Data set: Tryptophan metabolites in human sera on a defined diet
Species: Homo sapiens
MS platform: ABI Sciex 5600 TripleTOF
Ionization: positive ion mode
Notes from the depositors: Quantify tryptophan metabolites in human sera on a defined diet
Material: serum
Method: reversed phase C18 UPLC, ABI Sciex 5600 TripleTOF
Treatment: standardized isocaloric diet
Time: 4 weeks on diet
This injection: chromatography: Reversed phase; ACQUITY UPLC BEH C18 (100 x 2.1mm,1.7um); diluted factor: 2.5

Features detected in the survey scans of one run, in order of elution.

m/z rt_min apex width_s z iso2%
118.096 16.45 1.2e2 115 - -
419.401 16.45 1.2e2 16 - -
188.073 16.45 1.0e2 71 - -
99.977 16.45 8.5e1 60 - -
181.141 16.48 7.2e2 12 - -
193.163 16.48 5.4e2 9 - -
135.129 16.48 5.1e2 12 - -
165.144 16.48 4.3e2 14 - -
340.322 16.48 3.1e2 12 - -
379.313 16.48 2.0e2 11 - -
147.130 16.48 2.0e2 18 - -
284.325 16.48 1.4e2 30 - -
153.107 16.48 1.2e2 21 - -
213.206 16.48 1.0e2 39 - -
391.829 16.52 1.5e2 21 - -
335.313 16.52 1.5e2 18 - -
91.061 16.52 1.4e2 60 - -
100.964 16.52 1.0e2 60 - -
435.323 16.56 6.5e2 16 1 -
261.175 16.56 2.9e2 25 - -
326.341 16.56 2.3e2 11 - -
371.269 16.56 1.7e2 18 - -
341.133 16.56 1.2e2 25 - -
430.367 16.56 1.1e2 23 - -
239.113 16.56 1.0e2 28 - -
309.238 16.56 9.3e1 18 - -
226.203 16.60 8.6e2 7 - -
250.204 16.60 6.4e2 12 - -
211.191 16.60 3.9e2 12 - -
193.177 16.60 2.6e2 7 - -
311.291 16.60 2.4e2 23 - -
383.339 16.60 1.7e2 16 - -
251.228 16.60 1.6e2 18 - -
175.165 16.60 1.5e2 16 - -
81.076 16.60 1.0e2 30 - -
155.121 16.60 7.1e1 12 - -
399.354 16.64 7.6e2 12 1 -
491.429 16.64 7.2e2 18 1 -
323.231 16.64 6.6e2 14 - -
243.236 16.64 5.0e2 11 - -
482.462 16.64 4.7e2 18 - -
223.193 16.64 4.6e2 11 - -
419.363 16.64 4.0e2 53 - -
123.127 16.64 3.8e2 11 - -
109.110 16.64 3.4e2 12 - -
467.429 16.64 3.3e2 21 - -
421.410 16.64 3.1e2 14 - -
137.145 16.64 3.0e2 14 - -
490.419 16.64 2.5e2 32 - -
438.430 16.64 2.2e2 18 - -
179.159 16.64 2.0e2 16 - -
395.410 16.64 2.0e2 44 - -
283.207 16.64 1.8e2 14 - -
197.173 16.64 1.8e2 18 - -
475.527 16.64 1.4e2 14 - -
295.260 16.64 1.3e2 11 - -
489.543 16.64 1.3e2 16 - -
437.407 16.64 1.2e2 44 - -
405.819 16.64 1.2e2 62 - -
355.150 16.64 1.1e2 74 - -
169.139 16.64 1.1e2 18 - -
397.378 16.64 1.1e2 80 - -
235.229 16.64 1.0e2 28 - -
333.319 16.64 9.7e1 14 - -
151.126 16.64 9.7e1 18 - -
394.398 16.64 9.7e1 11 - -
279.124 16.64 8.9e1 18 - -
239.116 16.64 8.8e1 37 - -
396.377 16.64 8.3e1 14 - -
97.108 16.64 7.0e1 28 - -
67.033 16.68 6.8e2 106 - -
257.202 16.68 4.8e2 11 1 -
336.364 16.68 4.3e2 18 1 -
352.257 16.68 2.6e2 14 - -
465.441 16.68 2.5e2 16 - -
227.226 16.68 1.9e2 11 - -
388.297 16.68 9.0e1 11 - -
357.339 16.71 6.0e2 57 2 -
427.295 16.71 4.0e2 16 - -
262.281 16.71 3.7e2 9 - -
384.318 16.71 2.9e2 44 - -
398.338 16.71 2.7e2 14 - -
472.506 16.71 2.7e2 11 - -
327.240 16.71 2.5e2 16 - -
236.263 16.71 2.3e2 14 - -
423.820 16.71 2.1e2 69 - -
400.816 16.71 2.1e2 34 - -
264.295 16.71 1.9e2 16 - -
315.215 16.71 1.8e2 9 - -
412.322 16.71 1.7e2 67 - -
365.845 16.71 1.6e2 41 - -
321.351 16.71 1.5e2 25 - -
345.320 16.71 1.3e2 41 - -
275.193 16.71 1.1e2 28 - -
336.167 16.71 9.8e1 90 - -
393.806 16.71 7.9e1 30 - -
395.354 16.71 7.6e1 14 - -
161.148 16.71 7.2e1 32 - -
177.144 16.71 6.7e1 14 - -
474.524 16.75 3.8e2 18 - -
